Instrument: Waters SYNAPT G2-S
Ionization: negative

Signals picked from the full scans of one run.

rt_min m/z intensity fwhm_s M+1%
7.67 599.354 3.1e3 4 -
7.67 211.134 2.7e3 8 -
7.67 930.541 2.6e3 6 59
7.67 519.293 2.3e3 7 -
7.67 923.491 1.9e3 4 -
7.67 359.189 1.9e3 9 -
7.67 836.534 1.7e3 7 -
7.67 167.144 1.6e3 7 -
7.67 933.604 1.4e3 3 -
7.67 387.254 1.2e3 6 -
7.67 169.087 1.1e3 8 -
7.67 813.550 1.1e3 6 -
7.67 1046.489 9.3e2 9 -
7.67 429.261 8.1e2 9 -
7.67 647.342 8.1e2 12 -
7.67 928.524 7.5e2 7 -
7.67 749.381 6.8e2 7 -
7.67 371.258 6.4e2 8 -
7.67 476.236 6.0e2 10 -
7.67 443.314 5.0e2 5 -
7.67 646.232 4.3e2 8 -
7.69 549.249 4.0e3 11 36
7.69 325.156 2.3e3 7 -
7.69 533.310 1.7e3 6 35
7.69 572.325 1.3e3 6 -
7.69 305.178 5.9e2 5 -
7.69 281.611 5.8e2 15 -
7.69 601.211 5.3e2 18 -
7.72 269.138 2.8e3 4 -
7.72 463.230 1.1e3 7 -
7.72 423.184 6.5e2 20 -
7.72 394.194 4.3e2 30 -
7.74 594.240 3.0e3 10 36
7.74 488.276 2.9e3 5 45
7.74 499.269 2.8e3 10 -
7.74 335.221 2.1e3 5 -
7.74 514.283 1.9e3 12 -
7.74 539.267 1.5e3 6 -
7.74 747.214 1.3e3 19 -
7.74 401.195 1.3e3 5 -
7.74 233.118 1.2e3 5 -
7.74 403.210 1.0e3 4 -
7.74 409.174 9.6e2 10 -
7.74 477.248 6.0e2 58 -
7.74 461.216 5.2e2 25 -
7.75 496.272 3.7e3 13 30
7.75 533.225 1.2e3 11 -
7.75 459.310 7.9e2 8 -
7.75 815.202 6.6e2 18 -
7.75 492.236 6.4e2 25 -
7.77 465.320 2.1e3 4 41
7.77 684.208 1.8e3 8 -
7.77 421.219 1.7e3 8 -
7.77 752.196 8.2e2 6 -
7.77 593.265 7.3e2 6 -
7.77 636.253 6.8e2 6 -
7.77 567.252 6.6e2 11 -
7.77 269.046 5.4e2 5 -
7.77 532.294 4.9e2 5 -
7.77 459.167 4.6e2 5 -
7.77 645.193 4.5e2 6 -
7.77 146.961 4.5e2 6 -
7.79 363.253 4.1e3 3 -
7.79 321.170 2.2e3 5 -
7.79 299.186 1.4e3 4 -
7.79 235.134 9.2e2 5 -
7.79 316.948 8.6e2 6 -
7.79 389.157 8.1e2 4 -
7.79 577.206 6.2e2 21 -
7.79 820.182 4.9e2 6 -
7.80 393.264 2.0e3 3 -
7.80 513.287 1.8e3 12 -
7.80 680.231 1.2e3 21 -
7.80 261.113 8.4e2 8 -
7.82 443.169 3.2e3 3 -
7.82 423.274 2.6e3 5 34
7.82 447.237 1.7e3 8 22
7.82 541.317 1.1e3 6 -
7.82 491.262 9.5e2 8 -
7.82 585.303 6.3e2 9 -
7.82 237.114 5.7e2 15 -
7.84 551.265 4.1e3 9 34
7.84 517.316 3.7e3 4 -
7.84 901.578 2.4e3 3 -
7.84 915.556 9.9e2 4 -
7.84 883.530 8.6e2 14 -
7.84 509.253 5.7e2 10 -
7.84 373.164 4.6e2 9 -
7.86 503.267 4.0e3 6 -
7.86 353.232 3.1e3 6 21
7.86 930.544 3.0e3 5 55
7.86 541.282 3.0e3 6 46
7.86 463.221 2.5e3 5 -
7.86 519.292 2.3e3 5 -
7.86 564.258 1.9e3 10 25
7.86 563.264 1.7e3 5 -
7.86 811.533 1.7e3 4 -
7.86 463.305 1.5e3 7 -
7.86 491.241 1.5e3 8 -
7.86 408.160 1.4e3 3 -
